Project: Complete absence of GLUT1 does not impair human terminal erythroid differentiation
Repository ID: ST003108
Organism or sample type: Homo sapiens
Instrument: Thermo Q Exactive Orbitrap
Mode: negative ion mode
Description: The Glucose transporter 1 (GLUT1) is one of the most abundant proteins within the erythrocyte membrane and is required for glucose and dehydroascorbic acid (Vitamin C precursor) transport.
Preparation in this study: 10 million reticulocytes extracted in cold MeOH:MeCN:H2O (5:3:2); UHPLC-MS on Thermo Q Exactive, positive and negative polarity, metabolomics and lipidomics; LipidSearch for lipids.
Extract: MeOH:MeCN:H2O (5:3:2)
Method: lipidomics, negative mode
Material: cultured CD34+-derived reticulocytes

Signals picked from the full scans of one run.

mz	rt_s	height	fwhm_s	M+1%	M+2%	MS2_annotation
874.5822	170	2.7e5	6	53	-
441.2499	170	2.6e5	2	24	-
158.9744	172	1.8e6	17	-	-
417.3221	173	1.9e6	3	25	5
859.5370	173	5.2e5	3	56	16
159.9745	173	2.3e5	41	11	-
922.5330	173	2.0e5	3	62	-
243.8991	174	2.4e6	29	-	-
158.9744	174	2.3e6	23	3	3
245.8946	174	9.0e5	29	4	14
146.9648	174	6.7e5	32	-	-
641.5724	174	3.6e5	2	-	-
217.8777	174	3.0e5	29	-	-
383.3167	174	2.8e5	6	27	-
680.4509	174	2.7e5	4	39	18
198.9036	174	2.4e5	28	-	-
190.8585	174	2.4e5	22	-	-
283.7604	174	2.3e5	4	20	-
171.8844	174	1.9e5	29	-	-
283.2640	175	1.2e8	3	20	2
365.2670	175	2.2e6	2	21	3
589.5175	175	5.4e5	2	46	-
567.5356	175	5.3e5	2	38	-	C36H71O4-
201.9272	175	5.0e5	3	-	-
613.5597	175	4.8e5	3	51	11
368.2415	175	4.5e5	2	18	-
209.9485	175	3.8e5	27	15	14
947.5893	175	2.7e5	3	54	-
1010.5845	175	2.2e5	3	56	-
309.2799	177	2.1e5	3	22	-
876.5976	177	8.0e5	5	52	16
571.2406	178	2.0e5	2	47	16
187.0968	178	2.6e5	3	12	-
655.4220	179	9.7e5	2	43	10
994.5905	179	3.8e5	2	62	22
931.5950	179	3.1e5	3	64	16
511.2737	179	2.0e5	2	40	-
571.4368	179	1.8e5	2	41	-
397.3323	179	4.8e5	3	24	-
297.2799	180	4.6e5	3	21	-
832.5716	180	4.6e5	6	51	20
705.5195	181	3.8e5	2	38	10
830.5558	181	1.9e5	6	-	-
929.5794	181	1.8e5	3	59	-
854.4985	182	8.6e5	3	53	-
830.4985	183	1.2e6	3	51	-
731.5352	183	6.2e5	3	45	9
987.6210	183	6.0e5	2	62	23
708.4826	183	2.7e5	3	46	13
571.4372	183	1.8e5	3	37	-
806.4985	183	5.0e5	5	-	-
411.3481	184	2.2e5	5	28	-
913.5842	184	5.5e5	3	60	-
719.5348	185	1.9e5	3	42	-
311.2956	185	1.8e6	3	21	2
389.3093	185	1.4e6	23	-	-
860.6025	185	4.1e5	5	54	-
557.4690	185	3.6e5	2	41	-
856.5129	185	3.1e5	4	-	-
807.5020	185	2.6e5	5	-	-
620.4645	185	2.4e5	3	44	-
515.2141	185	2.2e5	3	41	-
915.5993	186	1.5e7	2	61	20
978.5948	186	3.2e6	3	64	24
975.6206	186	1.2e6	2	60	23
951.5761	186	1.1e6	3	60	44
999.6318	186	4.1e5	3	67	21
1075.5818	186	3.7e5	3	74	30
937.5821	186	1.9e5	2	52	-
832.5138	187	1.0e6	3	-	-
833.5179	187	1.0e6	3	-	-
857.5186	187	9.1e5	3	54	-
782.4982	187	1.0e6	3	47	-
883.5347	188	5.3e5	3	52	-
808.5139	188	4.9e6	3	50	-
859.5327	188	4.6e5	4	44	-
425.3638	188	3.3e5	4	24	-
830.4963	188	2.2e5	4	-	-
784.5134	189	4.9e5	4	48	-
733.5506	189	5.7e6	2	44	11
736.5245	189	4.5e5	4	38	-
659.5117	189	3.6e5	3	44	14
564.3444	190	6.4e5	3	35	7
325.3112	190	3.0e5	4	23	-
796.5140	190	2.3e5	3	53	-
759.5661	191	8.8e6	2	45	12
762.5404	191	8.0e5	3	47	9
685.5269	191	5.5e5	2	42	14
735.5218	191	3.4e5	2	-	-
841.5692	191	3.2e5	3	48	-
446.3760	192	4.6e5	3	33	-
760.5175	192	3.8e5	3	-	-
832.5710	192	2.5e5	2	40	-
834.5293	192	5.5e6	3	51	-
655.4218	192	5.7e5	3	46	-
445.3686	192	4.5e5	3	-	-
971.6249	192	3.4e5	3	62	-
856.5116	192	2.9e5	3	50	-
861.5497	192	2.5e5	3	81	-
671.4662	192	2.1e5	5	41	-
1270.7617	192	2.0e5	3	96	38
810.5293	193	3.3e7	4	49	14
747.5661	193	2.0e6	3	44	11
788.5447	193	1.4e6	3	44	-
885.5501	193	1.3e6	3	53	18
585.4999	193	5.2e5	2	-	-
134.8933	193	3.5e5	16	-	-
785.5813	193	2.9e5	3	36	-
648.4962	193	2.0e5	2	29	-
1223.7612	193	1.9e5	3	90	-
836.5439	194	5.3e6	4	49	-
409.3110	194	2.6e6	4	29	5
786.5298	194	1.7e6	4	48	-	C42H78NO10P [M-H]-
832.5113	194	1.4e6	4	50	-
927.4703	194	3.7e5	3	64	27
895.5067	194	3.5e5	4	50	16
926.4702	194	3.1e5	3	-	-
858.5253	194	2.6e5	5	-	-
824.5444	194	2.5e5	4	65	-
888.5759	195	5.1e5	3	54	-
710.4769	195	3.3e5	3	-	-
686.4766	195	2.4e5	3	-	-
814.5605	196	3.6e6	4	51	-	C42H78NO8P [M+CH3COO]-
1119.7143	196	1.2e6	3	80	28
339.3267	196	1.1e6	3	24	-
365.3423	196	3.4e5	3	-	-
841.5361	196	2.3e5	4	-	-
790.5160	196	2.0e5	3	55	46
1182.7099	196	1.9e5	3	84	-
843.5504	196	8.6e5	6	56	-
817.5354	196	5.4e5	4	60	28
816.5315	196	4.6e5	3	-	-
922.5795	196	4.2e5	5	60	-
826.5604	196	3.9e5	5	60	-
761.5815	197	1.7e7	3	46	12
764.5544	197	2.2e6	3	46	-
838.5589	197	2.1e6	7	51	-
736.4926	197	1.7e6	4	44	-
786.5065	197	1.6e6	3	52	-	PE 40:8, C45H74NO8P [M-H]-
687.5429	197	1.0e6	3	43	-
712.4925	197	1.0e6	5	47	-
737.5370	197	9.5e5	3	-	-
453.3948	197	1.9e5	4	31	-
762.5081	198	7.0e6	5	46	-
864.5760	198	6.4e6	4	52	-
787.5973	198	3.0e6	3	45	12
791.5643	198	1.9e6	3	-	-
867.5502	198	6.2e5	3	57	-
946.5789	198	2.8e5	3	51	-
724.4930	198	2.7e5	5	-	-
549.5252	198	2.3e5	5	43	-
593.1224	198	2.3e5	4	-	-
840.5757	199	1.7e7	6	50	-
1254.7666	199	2.3e6	4	85	30
915.5992	199	2.2e6	4	65	19
1191.7697	199	1.5e6	4	82	36
793.5345	199	1.1e6	5	73	34
1227.7470	199	7.5e5	4	83	-
969.6093	199	6.7e5	4	-	-
353.3423	199	5.5e5	4	24	-
890.5913	199	4.1e5	5	58	-
533.3518	199	2.5e5	13	43	-
1207.7657	199	2.4e5	5	59	26
799.5629	199	1.9e5	4	-	-
816.5760	200	7.6e7	4	50	-
788.5230	200	4.0e6	4	49	-
898.5790	200	1.8e6	4	-	-
820.5528	200	1.7e6	4	-	-
802.5605	200	1.3e6	7	64	-
720.4974	200	1.1e6	3	38	-
1189.7558	200	8.1e5	6	73	-
287.9945	200	6.5e5	89	-	-
305.1972	200	6.1e5	18	-	-
688.4917	200	4.0e5	3	-	-
1252.7521	200	2.5e5	4	74	-
916.5373	200	2.0e5	3	-	-
842.5910	201	2.7e7	4	49	-
738.5079	201	2.1e7	3	44	-	PE 36:4, C41H74NO8P [M-H]-
866.5908	201	3.8e6	5	53	-
1496.0695	201	6.0e5	3	77	69
828.5752	201	4.6e5	5	57	-
769.5582	201	3.1e5	3	-	-
820.5112	201	2.7e5	4	46	-
593.3727	201	2.7e5	15	48	-
801.5039	201	1.9e5	7	40	-
764.5233	202	2.7e7	3	49	-
714.5080	202	7.9e6	3	42	-
533.4060	202	2.7e6	14	36	-
845.5654	202	1.5e6	5	53	-
473.3847	202	1.2e6	14	40	7
924.5938	202	6.8e5	4	51	14
846.5260	202	5.7e5	3	49	-
547.4217	202	3.6e5	15	-	-
165.0397	202	3.1e5	11	-	-
814.5386	202	3.0e5	3	53	-
617.4821	202	2.1e5	18	-	-
313.0783	202	2.1e5	12	-	-
869.5647	202	1.9e5	7	49	-
740.5233	202	2.4e7	2	45	-
790.5384	202	2.5e6	5	46	-	PE 40:6, C45H78NO8P [M-H]-
830.5918	202	2.3e6	4	54	-
824.5809	202	1.5e6	4	55	-
822.5256	202	6.0e5	3	-	-
854.5914	202	3.9e5	3	56	-
827.5199	202	3.6e5	3	57	-
804.5220	202	2.3e5	4	30	-
840.4481	202	1.8e5	3	-	-
746.5132	203	2.3e6	5	52	-
792.5765	203	1.7e6	3	50	-
826.5962	203	1.6e6	4	53	-
800.5811	203	1.6e6	3	48	-	C42H80NO7P [M+CH3COO]-
367.3578	203	9.8e5	3	30	-
789.6131	203	4.4e5	3	45	-
850.5965	203	3.8e5	5	63	-
818.5914	204	5.3e7	3	49	14
821.5660	204	3.6e6	3	48	13
1173.7607	204	2.4e6	3	86	-
772.5285	204	2.1e6	3	45	-
794.5469	204	1.9e6	3	53	40
852.6119	204	1.6e6	3	51	-
744.5500	204	1.5e6	4	39	10
900.5944	204	1.4e6	3	53	-
892.6074	204	9.7e5	3	49	-
804.5754	204	8.5e5	7	73	22
752.5232	204	3.5e5	2	-	-
995.5526	204	2.9e5	5	57	-
591.5720	204	2.5e5	5	35	-
918.5528	204	2.0e5	3	-	-
994.5524	204	2.0e5	3	-	-
960.6020	204	1.9e5	5	-	-
290.9687	204	1.8e5	16	-	-
1175.7758	205	1.7e7	3	80	35
868.6070	205	6.9e6	4	57	-
722.5128	205	6.3e6	3	45	23
1238.7716	205	3.1e6	3	86	35
1211.7529	205	1.5e6	3	73	59
130.6446	205	5.6e5	3	-	-
130.7561	205	4.4e5	3	-	-
698.5127	205	3.9e5	3	-	-
815.6282	205	2.8e5	3	-	-
250.1444	205	2.0e5	4	-	-
844.6069	206	2.9e7	4	52	-
748.5283	206	1.6e7	3	47	-
716.5234	206	4.6e6	3	45	-	PE 34:1, C39H76NO8P [M-H]-
774.5441	206	2.0e6	6	49	-
926.6102	206	8.0e5	5	59	-
894.6220	206	6.3e5	5	53	-
770.5696	206	5.8e5	4	-	-
871.5814	206	4.3e5	5	48	-
381.3735	206	3.3e5	5	31	-
535.4070	206	2.2e5	12	-	-
950.6094	206	1.8e5	5	36	-
1021.5678	206	1.8e5	3	83	-
766.5389	206	8.3e6	5	48	14
742.5392	206	8.3e6	3	47	-
847.5814	206	2.5e6	5	49	-
792.5548	206	2.1e6	2	51	-
820.5625	206	1.5e6	3	-	-
832.6074	206	8.7e5	3	52	14
867.6596	206	3.2e5	3	41	-
848.5423	206	2.2e5	3	42	-
870.6220	207	3.1e6	3	53	15
802.5970	207	8.7e5	3	48	-
736.5287	207	4.3e5	3	43	16
829.5360	207	1.9e5	4	-	-
805.5343	207	1.9e5	2	64	-
804.6124	207	1.4e6	3	48	12
873.5966	207	5.0e5	3	46	18
762.5441	207	2.3e5	3	55	-
807.5875	208	2.5e5	5	-	-
509.3617	208	1.8e5	10	40	47
700.5290	209	7.7e5	3	44	-
830.6276	209	6.1e5	3	47	-
854.6279	209	6.0e5	4	52	-
750.5445	209	9.2e6	3	49	18
846.6231	209	7.0e6	3	52	14
776.5601	209	3.7e6	3	49	-
849.5976	209	1.3e6	3	48	14
726.5448	209	9.7e5	3	43	18
822.5793	209	7.6e5	2	49	45
843.6601	209	5.8e5	3	44	-
813.5407	209	4.2e5	4	44	20
928.6272	209	3.0e5	3	62	-
832.5484	209	2.8e5	4	56	-
835.5232	209	2.6e5	4	43	-
395.3893	209	2.1e5	3	30	-
869.6759	210	2.0e6	3	56	-
872.6484	210	5.9e5	2	59	20
794.5722	210	3.1e5	3	54	11
845.6304	211	2.0e5	2	-	-
778.5764	213	1.2e6	3	50	18
819.5513	213	1.8e5	19	-	-
871.6922	214	6.2e5	3	55	15
874.6663	214	2.3e5	3	60	-
243.8992	216	2.3e6	26	-	-
245.8947	216	8.7e5	26	5	-
701.5950	228	5.0e5	16	53	-
715.6108	236	2.1e5	17	53	-
389.3096	255	1.5e6	67	24	-
411.1582	258	3.9e5	63	-	-
163.8394	259	5.2e5	62	-	-
134.8935	259	3.1e5	27	-	-
165.8365	259	5.2e5	64	-	-
162.8415	259	3.5e5	54	-	-
164.8387	259	3.2e5	55	-	-
191.8575	259	2.6e5	70	-	-
211.9289	259	1.9e5	75	-	-
525.2498	266	3.0e5	76	35	9
225.9263	267	3.4e5	69	-	-
436.2061	269	3.3e5	77	19	-
435.2026	272	1.3e6	76	-	-
477.2497	280	3.7e5	76	-	-
209.9486	282	2.9e6	55	12	14
182.9293	283	1.8e5	49	11	50
189.8608	283	3.5e5	70	-	-
216.8800	283	4.6e5	74	-	-
218.8761	283	2.8e5	74	-	-
240.9694	283	2.6e5	45	-	-
170.8324	284	5.8e5	4	5	53
168.8354	284	3.5e5	4	-	-
210.9309	284	1.9e5	47	-	-
190.8586	284	1.8e5	74	-	-
234.9756	284	1.9e6	42	5	41
217.0027	284	1.9e6	5	7	1
201.0250	284	1.1e6	4	10	15
243.9530	285	2.0e5	8	-	-
143.9904	285	2.0e5	3	-	-
141.0158	285	2.7e6	8	5	1
305.0235	285	2.2e5	3	-	-
223.0199	285	2.0e5	3	-	-
198.8966	287	4.1e5	3	-	-
200.8923	287	1.9e5	4	-	-
276.8746	287	2.8e5	4	-	-
